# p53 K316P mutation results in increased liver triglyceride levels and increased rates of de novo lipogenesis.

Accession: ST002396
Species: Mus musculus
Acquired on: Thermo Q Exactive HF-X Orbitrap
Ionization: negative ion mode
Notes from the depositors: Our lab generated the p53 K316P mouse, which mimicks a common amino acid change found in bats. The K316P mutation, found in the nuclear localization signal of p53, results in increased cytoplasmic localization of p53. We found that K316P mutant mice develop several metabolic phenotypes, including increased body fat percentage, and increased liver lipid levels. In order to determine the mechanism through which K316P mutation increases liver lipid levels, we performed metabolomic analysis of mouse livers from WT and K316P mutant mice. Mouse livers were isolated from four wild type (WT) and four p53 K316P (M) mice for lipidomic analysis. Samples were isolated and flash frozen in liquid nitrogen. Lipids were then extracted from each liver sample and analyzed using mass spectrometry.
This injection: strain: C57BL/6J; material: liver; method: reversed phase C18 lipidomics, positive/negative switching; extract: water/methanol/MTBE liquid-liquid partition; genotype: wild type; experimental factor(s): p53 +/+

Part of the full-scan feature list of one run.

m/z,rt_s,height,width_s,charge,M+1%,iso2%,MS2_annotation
255.2328,578,2.1e6,22,-,-,-,
1544.0712,579,1.7e8,8,1,98,49,
1494.0549,579,3.7e6,6,1,85,-,
826.5623,580,7.9e8,8,1,49,-,
766.5408,580,2.5e8,8,1,48,-,
788.5252,580,2.3e8,8,1,52,-,PE 40:7; C45H76NO8P [M-H]-
1608.1234,580,1.1e8,6,1,105,50,
1570.0866,580,6.2e7,8,1,106,57,
826.1230,580,4.0e6,8,-,-,-,
1558.1094,580,3.7e6,5,-,-,-,
826.9758,580,3.5e6,8,-,-,-,
1634.1385,582,4.4e7,5,1,107,54,
776.5467,582,1.4e7,9,1,46,14,
1529.1303,582,1.2e7,6,1,105,46,
1596.1024,582,1.1e7,8,1,79,72,
1660.1569,582,6.8e6,5,1,77,55,
716.5250,582,5.5e6,9,1,59,-,
1578.0547,582,3.7e6,6,1,74,-,
303.2330,582,3.6e6,6,-,-,-,
852.5776,583,1.9e8,6,1,50,15,C46H82NO8P [M+HCOO]-
792.5568,583,5.6e7,6,1,57,12,
747.5672,583,5.5e7,6,1,43,14,
687.5458,583,4.8e7,6,1,39,9,
1465.0763,583,6.1e6,6,1,88,63,
1556.1481,583,4.8e6,5,-,-,-,
1491.0931,583,3.1e6,5,-,-,-,
894.5487,583,2.8e6,9,-,-,-,
782.6390,584,7.6e6,5,-,-,-,
814.5414,584,7.5e6,9,1,58,-,
722.6178,584,4.3e6,5,-,-,-,
678.9794,584,1.8e6,6,-,-,-,
834.5310,586,6.9e7,8,1,52,12,C46H77NO10P-
878.5931,586,1.3e7,6,1,50,-,
747.4992,586,6.7e6,4,-,-,-,
818.5735,586,3.0e6,6,-,-,-,
1089.7488,586,1.4e6,6,-,-,-,
1584.1237,587,2.0e7,6,1,101,-,
1520.0711,587,1.4e7,5,1,89,-,
870.5501,587,3.6e6,10,-,-,-,
1592.0934,588,5.9e6,6,1,133,75,
279.2330,588,5.1e6,8,-,-,-,
864.5773,588,4.5e6,15,-,-,-,
802.5625,589,9.7e8,8,1,48,14,
885.5521,589,7.0e8,6,1,51,17,
742.5412,589,3.6e8,8,1,45,11,
1560.1245,589,2.2e8,8,1,95,49,
1643.1148,589,5.7e7,6,1,101,60,
802.1451,589,5.5e6,8,-,-,-,
743.4885,589,4.9e6,9,-,-,-,C40H72O10P-
911.5680,589,4.6e6,5,-,-,-,PI 40:5; C49H85O13P [M-H]-
1586.1379,591,3.6e7,9,1,100,45,
1669.1291,591,5.5e6,10,1,88,-,
1772.1109,591,3.9e6,6,1,85,-,
899.5670,592,2.5e6,5,-,-,-,
865.5805,592,2.2e6,11,-,-,-,
1496.0708,593,8.0e7,6,1,93,47,
1522.0859,593,6.7e7,6,1,91,49,
218.7209,593,4.9e6,20,-,-,-,
1626.0685,593,4.2e6,5,-,-,-,
1651.0803,593,2.2e6,5,-,-,-,
764.5246,595,5.7e8,6,1,49,13,
738.5092,595,4.7e8,6,1,50,-,
747.5198,595,9.1e7,8,1,42,13,
1504.0390,595,4.5e7,5,1,91,50,
1478.0241,595,2.0e7,6,1,104,39,
741.5183,595,1.0e7,8,-,-,-,
303.2331,595,5.0e6,6,-,-,-,
738.8810,595,3.2e6,4,-,-,-,
764.1531,595,2.8e6,5,-,-,-,
1487.0349,595,2.2e6,5,-,-,-,
807.5010,595,1.6e6,5,-,-,-,
1530.0544,596,2.7e7,5,1,105,54,
1548.1011,596,1.5e7,10,1,84,46,
1572.1005,596,6.4e6,5,1,95,99,
1514.0539,596,3.6e6,5,-,-,-,
688.4926,596,2.6e6,5,-,-,-,
1534.0747,596,2.5e6,4,-,-,-,
797.5359,597,6.8e6,5,-,-,-,PG 38:4; C44H79O10P [M-H]-
832.5127,597,5.9e6,7,1,51,-,
698.5586,597,4.2e6,5,-,-,-,
861.5513,598,8.0e7,6,1,53,15,
852.5773,598,4.1e7,7,1,53,-,
790.5397,598,1.7e7,9,1,55,-,C45H78NO8P [M-H]-
792.5566,598,1.3e7,7,-,-,-,
1636.1562,598,2.8e6,11,-,-,-,
1618.1064,598,1.9e6,6,1,153,-,
1568.0886,600,2.8e6,7,1,91,-,
1577.0603,600,1.5e6,11,-,-,-,
828.5776,601,2.8e8,7,1,50,15,
810.5305,601,1.3e8,12,1,48,14,C44H77NO10P-
768.5562,601,8.3e7,7,1,47,12,
746.5144,601,4.5e7,6,-,-,-,
1612.1531,601,1.3e7,6,1,112,62,
1594.1064,601,6.6e6,6,1,90,53,
1531.0957,601,5.1e6,4,-,-,-,
896.5665,601,3.1e6,5,1,51,-,
1638.1680,601,3.0e6,9,1,99,59,
1557.1009,601,1.9e6,10,-,-,-,
828.1486,601,1.5e6,6,-,-,-,
1498.0864,602,3.9e7,5,1,98,43,
854.5922,602,3.1e7,11,-,-,-,C46H84NO8P [M+HCOO]-
1430.0239,602,1.9e7,6,1,84,43,C78H147N2O16P2-
776.5235,602,1.8e7,7,1,54,15,
723.4980,602,1.6e7,11,1,39,14,PA 38:4; C41H73O8P [M-H]-
772.5298,602,1.1e7,6,-,-,-,
794.5714,602,9.7e6,11,1,57,-,C45H81NO8P-
1472.0702,602,8.9e6,6,1,79,35,
797.6061,602,7.2e6,6,1,41,-,
749.5824,602,4.7e6,6,1,61,-,
689.5612,602,4.0e6,6,1,41,-,
1463.0318,602,3.4e6,5,-,-,-,
1454.0220,602,2.6e6,6,1,88,-,
737.5840,602,2.6e6,6,-,-,-,
1489.0471,602,2.6e6,6,1,64,-,
837.5479,602,2.0e6,11,-,-,-,
714.5090,603,4.2e8,6,1,43,11,
1456.0391,603,2.4e7,6,1,93,41,
1525.1051,603,1.7e7,6,1,49,-,
1481.0416,603,4.6e6,10,-,-,-,
1510.0880,603,4.4e6,5,1,141,82,
782.4975,603,3.9e6,9,1,64,-,
279.2331,603,3.8e6,8,-,-,-,
1551.1145,603,2.9e6,19,-,-,-,
1460.0629,603,2.3e6,5,-,-,-,
280.2364,603,1.4e6,5,-,-,-,
740.5247,604,2.8e8,8,1,47,-,
773.5348,604,4.7e7,10,1,47,14,PG 36:2; C42H79O10P [M-H]-
840.5771,604,3.8e7,6,1,46,13,C46H83NO10P-
1482.0526,604,1.1e7,6,1,77,38,C82H151N2O16P2-
780.5564,604,1.1e7,6,1,48,-,
575.5391,604,9.9e6,6,1,39,-,
529.5336,604,6.6e6,6,1,48,-,
1536.1017,604,4.9e6,5,1,93,39,
265.1480,604,2.9e6,10,-,-,-,
1486.0868,604,2.4e6,5,1,102,-,
866.5931,604,2.1e6,5,-,-,-,
730.5408,604,2.1e6,6,1,59,-,
1504.0368,604,2.0e6,5,-,-,-,
1552.0511,604,1.4e6,6,-,-,-,
808.5127,606,4.1e6,8,1,57,-,
911.5664,607,5.2e6,5,1,50,-,PI 40:5; C49H85O13P [M-H]-
1508.0636,607,2.4e6,6,-,-,-,
887.5667,608,1.2e8,5,1,52,17,PI 38:3; C47H85O13P [M-H]-
761.5825,608,1.7e6,5,-,-,-,
1182.8247,608,1.5e6,27,-,-,-,
838.5979,610,1.4e7,6,1,59,-,
812.5828,610,1.3e7,5,1,47,-,
786.5308,610,4.7e6,17,1,57,-,
778.5768,610,4.5e6,6,-,-,-,
752.5615,610,4.3e6,5,1,40,-,
904.6086,611,1.1e7,6,1,54,16,
1598.1178,611,8.6e6,6,1,88,75,
1644.1245,611,4.6e6,8,1,85,53,
1721.1587,611,3.4e6,5,1,101,-,
844.5900,611,3.1e6,5,1,43,-,
878.5937,612,6.1e8,6,1,55,17,
818.5727,612,1.8e8,6,1,54,15,
1712.1876,612,5.9e7,5,1,105,64,
899.5677,612,7.8e6,8,1,61,20,PI 39:4; C48H85O13P [M-H]-
1662.1710,612,5.6e6,6,1,83,41,
946.5808,612,4.9e6,9,1,61,-,
1688.1865,612,4.4e6,6,1,94,-,
868.5643,612,3.1e6,8,1,39,42,
1624.1322,612,2.5e6,6,1,100,54,
1637.1572,612,2.3e6,6,-,-,-,
1780.1753,612,2.2e6,6,1,126,68,
816.5784,613,3.7e7,8,1,55,-,
756.5567,613,1.4e7,6,1,43,11,C42H80NO8P [M-H]-
1574.1182,613,9.3e6,8,1,113,56,
1650.1715,613,8.4e6,6,1,104,71,
766.5403,615,3.7e7,8,1,47,-,
1543.1477,615,2.0e6,5,-,-,-,
722.5145,616,1.5e8,6,1,46,11,C41H74NO7P [M-H]-
709.5531,616,1.6e7,6,1,38,10,
1556.1081,616,1.1e7,6,1,109,59,
1586.1193,616,5.0e6,9,1,99,60,
1582.1239,616,3.8e6,8,1,128,65,
778.5385,616,3.7e6,6,1,39,-,
761.5360,616,2.4e6,6,-,-,-,
799.5516,616,1.8e6,5,1,55,-,
1490.0612,616,1.4e6,4,1,120,-,
752.5250,617,6.1e7,6,1,47,14,PE 37:4; C42H76NO8P [M-H]-
748.5302,617,5.7e7,6,1,47,12,
790.5019,617,3.1e6,6,1,66,-,
775.5491,617,3.0e6,9,-,-,-,
1446.0356,617,2.7e6,5,-,-,-,C82H147N2O14P2-
1476.0452,617,2.3e6,5,1,100,-,
1472.0514,617,2.0e6,5,-,-,-,
820.5141,617,1.6e6,5,1,48,-,
1532.1073,617,1.5e6,5,1,108,-,
303.2332,617,1.5e6,5,-,-,-,
671.4672,617,1.5e6,19,-,-,-,
788.5828,618,6.5e6,7,1,38,-,
728.5616,618,2.6e6,5,1,35,-,
814.5976,618,2.3e6,5,-,-,-,
1426.8441,620,2.8e6,7,1,82,-,
1452.8597,620,1.8e6,9,-,-,-,
913.5827,621,9.4e6,6,1,46,-,PI 40:4; C49H87O13P [M-H]-
776.5570,621,1.5e6,9,-,-,-,
816.5550,622,2.3e7,5,1,53,-,
858.5284,622,7.0e6,5,1,53,-,
843.5964,622,2.0e6,6,-,-,-,
782.5729,622,1.7e6,5,-,-,-,
790.5406,624,5.7e8,6,1,51,14,
1582.0858,624,2.6e7,5,1,95,50,
1524.1018,624,2.1e7,5,1,85,44,
1626.1480,624,4.9e6,6,1,101,73,
821.5914,624,4.0e6,9,-,-,-,
327.2328,624,1.9e6,9,-,-,-,
778.5618,625,9.6e7,8,1,51,12,
1600.1324,625,7.8e7,5,1,103,58,
718.5401,625,3.6e7,8,1,48,11,
1550.1169,625,3.2e7,8,1,97,53,
1588.1537,625,2.4e7,6,1,109,62,
881.6117,625,1.3e7,9,1,32,-,
728.5247,625,5.3e6,9,1,44,-,PE 35:2; C40H76NO8P [M-H]-
1690.2021,625,4.2e6,8,1,129,83,
790.1440,625,3.1e6,6,-,-,-,
1512.1213,625,1.9e6,5,-,-,-,
854.5930,626,8.1e8,8,1,52,16,
794.5720,626,2.5e8,7,1,52,15,C45H81NO8P-
1664.1859,626,1.0e8,7,1,104,56,
1538.1382,626,1.2e7,6,1,85,47,
854.1469,626,4.2e6,9,-,-,-,
698.5137,626,3.1e6,8,-,-,-,
805.0011,626,1.8e6,8,-,-,-,
804.5773,627,3.5e8,8,1,47,14,
744.5561,627,1.3e8,8,1,46,13,
1614.1691,627,8.9e7,7,1,98,-,
1564.1540,627,2.6e7,8,1,95,45,
922.5814,627,3.5e6,9,1,58,-,
796.5239,627,1.9e6,8,-,-,-,
723.4968,627,1.6e6,7,-,-,-,
1683.1651,629,2.0e6,7,-,-,-,
582.5108,630,7.2e6,5,1,29,-,
536.5055,630,4.4e6,4,-,-,-,
775.5983,631,2.6e7,5,1,49,-,SM 36:1;O2; C41H83N2O6P [M+HCOO]-
715.5768,631,2.0e7,5,1,42,-,
1591.1708,631,1.2e7,12,1,48,17,
748.5300,631,5.9e6,5,1,52,-,
700.5289,631,3.0e6,8,-,-,-,
798.5886,631,1.4e6,9,-,-,-,
1640.1864,633,2.1e7,7,1,111,87,
913.5831,633,9.8e6,5,1,55,-,PI 40:4; C49H87O13P [M-H]-
1577.1356,633,6.5e6,16,-,-,-,
892.6077,633,4.4e6,8,-,-,-,C50H87NO10P-
810.5684,633,3.4e6,5,-,-,-,
1684.1707,633,3.1e6,7,1,108,-,
830.5933,634,1.0e9,6,1,51,15,
770.5718,634,3.5e8,6,1,48,12,
1616.1851,634,1.8e8,5,1,98,54,
898.5810,634,5.8e6,5,-,-,-,
508.3410,634,1.5e6,13,-,-,-,
772.5218,635,2.7e6,5,-,-,-,
279.2327,635,1.8e6,5,-,-,-,
1552.1331,637,2.1e8,6,1,99,52,
1576.1323,637,7.7e6,16,-,-,-,
1526.1178,637,5.2e6,10,-,-,-,
792.5558,638,4.2e7,8,1,47,-,
1560.1009,638,1.3e7,6,1,87,38,
766.1418,638,9.9e6,8,-,-,-,
283.2642,638,3.3e6,10,-,-,-,
1502.1155,638,2.6e6,9,1,107,-,
218.7135,638,2.3e6,10,-,-,-,
839.5648,638,1.8e6,29,-,-,-,
766.5409,639,1.9e9,8,1,49,13,
1534.0870,639,2.8e8,5,1,98,50,
766.9237,639,1.1e7,8,1,46,-,
303.2333,639,8.8e6,8,1,28,-,
1484.0706,639,7.3e6,6,1,87,-,
480.3098,639,4.7e6,8,-,-,-,
766.1776,639,4.4e6,6,1,56,-,
462.2992,639,2.2e6,8,-,-,-,
736.5274,639,1.9e6,5,-,-,-,
716.5252,640,2.2e7,8,1,47,18,
1556.0572,640,5.5e6,6,1,138,-,
834.5279,642,1.3e7,9,1,55,-,
1602.1522,642,3.9e6,5,1,135,88,
218.7197,642,2.6e6,9,-,-,-,
1578.1494,643,3.3e7,5,1,91,49,
880.6095,643,1.7e7,5,1,63,-,
581.5272,643,1.4e7,7,1,38,-,
838.5615,643,3.4e6,25,-,-,-,
821.5934,643,2.9e6,5,-,-,-,
535.5209,643,2.5e6,5,-,-,-,
801.5657,643,2.1e6,6,-,-,-,
856.6089,644,2.1e8,6,1,54,18,
796.5876,644,6.9e7,6,1,55,14,C45H84NO8P [M-H]-
1668.2172,644,9.0e6,5,1,95,54,
1642.2016,644,5.1e6,5,1,88,47,
924.5957,644,2.6e6,4,-,-,-,
1587.1559,644,2.5e6,5,1,95,23,
774.5455,646,4.6e7,6,1,52,-,
1555.1518,646,3.3e7,5,1,47,16,
804.5527,646,8.0e6,5,1,53,-,
1528.1341,646,6.9e6,9,1,110,59,
1562.1465,646,1.8e6,6,1,81,48,
885.5518,646,1.4e6,26,-,-,-,
742.5408,647,7.1e8,8,1,45,12,
1486.0866,647,4.6e7,5,1,102,51,
750.5452,647,4.0e7,6,1,46,-,
1510.0858,647,2.1e7,6,1,88,51,
868.6086,647,1.9e7,6,1,59,18,C47H86NO8P [M+HCOO]-
810.5291,647,1.5e7,9,1,44,17,C44H77NO10P-
1566.1512,647,5.9e6,6,1,74,43,
1494.0923,647,5.1e6,5,1,87,44,
1518.0871,647,4.1e6,6,1,118,73,
1508.0687,647,4.1e6,6,1,100,-,
742.1722,647,3.8e6,8,1,44,-,
279.2330,647,3.1e6,8,-,-,-,
742.8926,647,2.8e6,6,-,-,-,
818.5953,648,8.2e6,6,1,43,17,
808.5880,648,5.6e6,6,1,53,-,C46H83NO8P-
758.5717,648,3.2e6,5,1,46,-,C42H82NO8P [M-H]-
762.5666,648,2.3e6,5,1,49,-,
777.6131,648,2.3e6,7,-,-,-,
1516.1416,648,2.0e6,6,-,-,-,
1532.0679,648,1.7e6,10,1,107,-,
717.5930,648,1.5e6,7,-,-,-,
1524.1054,649,1.7e6,4,1,82,-,
790.5989,652,1.7e7,7,1,50,-,
840.6141,652,6.6e6,7,1,41,15,
730.5754,652,6.3e6,7,1,51,-,
704.5615,652,5.0e6,7,1,39,-,
804.5792,652,2.8e6,16,1,43,-,
729.5940,652,2.4e6,7,-,-,-,
792.5568,653,4.0e7,7,1,50,-,
906.6251,653,2.2e7,7,1,57,-,C50H88NO8P [M+HCOO]-
1480.8919,653,1.5e7,5,1,90,39,
764.5831,653,1.0e7,7,1,50,-,
788.5477,653,3.7e6,20,1,48,-,
789.6143,653,3.4e6,7,-,-,-,
860.5439,653,1.5e6,7,1,54,-,
844.6093,655,3.4e7,6,1,54,23,
1606.1775,655,1.7e6,5,1,92,-,
1630.1795,655,1.5e6,5,1,123,61,
768.5565,656,1.6e8,5,1,47,-,
882.6249,656,1.5e7,6,1,54,16,
784.5882,656,1.1e7,6,1,52,13,
836.5440,656,5.7e6,8,1,47,-,
822.6036,656,4.4e6,6,1,49,-,C47H86NO8P [M-H]-
1538.1155,656,3.9e6,5,1,97,46,
1568.1665,656,3.3e6,5,1,95,-,
1277.8124,656,1.5e6,5,1,58,-,
1454.8763,657,4.9e7,7,1,85,40,
1550.1182,657,2.3e6,7,1,102,-,
1261.8178,657,2.2e6,8,1,88,32,
750.5462,659,1.4e8,7,1,49,13,C43H78NO7P [M-H]-
780.5567,659,5.9e7,7,1,47,14,
776.5617,659,2.2e7,7,1,45,-,
1502.0989,659,3.7e6,9,1,91,44,
1520.1066,659,3.6e6,5,1,84,48,
1532.1088,659,2.9e6,5,1,97,53,
730.5412,659,2.4e6,8,1,43,-,
848.5455,659,2.2e6,8,1,49,27,
818.5336,660,5.8e6,7,1,47,15,
1235.8016,660,4.1e6,5,1,59,23,
1251.7965,660,3.2e6,5,1,65,30,
700.5302,661,1.1e7,7,1,45,-,C39H76NO7P [M-H]-
816.6144,661,5.0e6,5,1,54,-,
756.5930,661,1.5e6,7,1,60,-,
778.5765,664,6.2e6,7,1,45,-,
908.6401,664,3.8e6,8,1,71,22,
870.6253,664,2.9e6,5,1,53,-,
886.5593,664,1.7e6,7,1,57,-,
818.5725,665,3.2e7,7,1,54,18,PE 42:6; C47H82NO8P [M-H]-
753.5647,665,7.9e6,5,1,32,4,
702.5449,665,3.3e6,8,1,41,-,
862.5593,665,2.3e6,8,1,71,19,
1632.1956,665,1.9e6,6,1,101,55,
1606.1796,665,1.8e6,6,1,109,-,
794.5724,667,7.0e7,6,1,54,13,
806.5936,667,5.8e7,6,1,47,13,
882.6247,667,5.5e7,6,1,54,17,
746.5723,667,2.2e7,6,1,43,11,
822.6052,667,1.7e7,5,1,44,15,
756.5565,667,1.3e7,6,1,46,13,
1670.2339,667,5.1e6,5,1,103,61,
1582.1802,667,4.6e6,5,1,100,60,
1556.1640,667,2.6e6,8,1,75,48,
1644.2196,667,2.5e6,4,1,68,77,
1568.1864,667,1.6e6,5,1,86,35,
832.6093,668,1.9e8,8,1,49,14,
772.5878,668,6.8e7,8,1,49,12,C43H84NO8P [M-H]-
726.5458,668,1.2e7,6,1,48,-,
1620.2161,668,1.0e7,5,1,100,57,
1594.2007,668,5.8e6,6,1,94,52,
900.5955,668,3.8e6,8,1,44,13,
764.5614,668,1.7e6,9,-,-,-,
1185.7367,669,4.2e6,9,1,62,35,
1643.2714,670,2.6e6,9,-,-,-,
885.6385,670,2.5e6,10,1,28,-,
855.6614,672,5.0e7,7,1,56,17,
795.6399,672,3.1e7,7,1,53,14,
923.6488,672,2.2e6,7,1,55,-,
803.6300,673,5.6e7,7,1,51,14,
743.6085,673,4.2e7,7,1,46,12,
776.5614,673,4.7e6,7,1,55,-,C45H80NO7P [M-H]-
1614.2911,673,2.3e6,5,1,99,50,
871.6175,673,2.0e6,7,1,61,-,
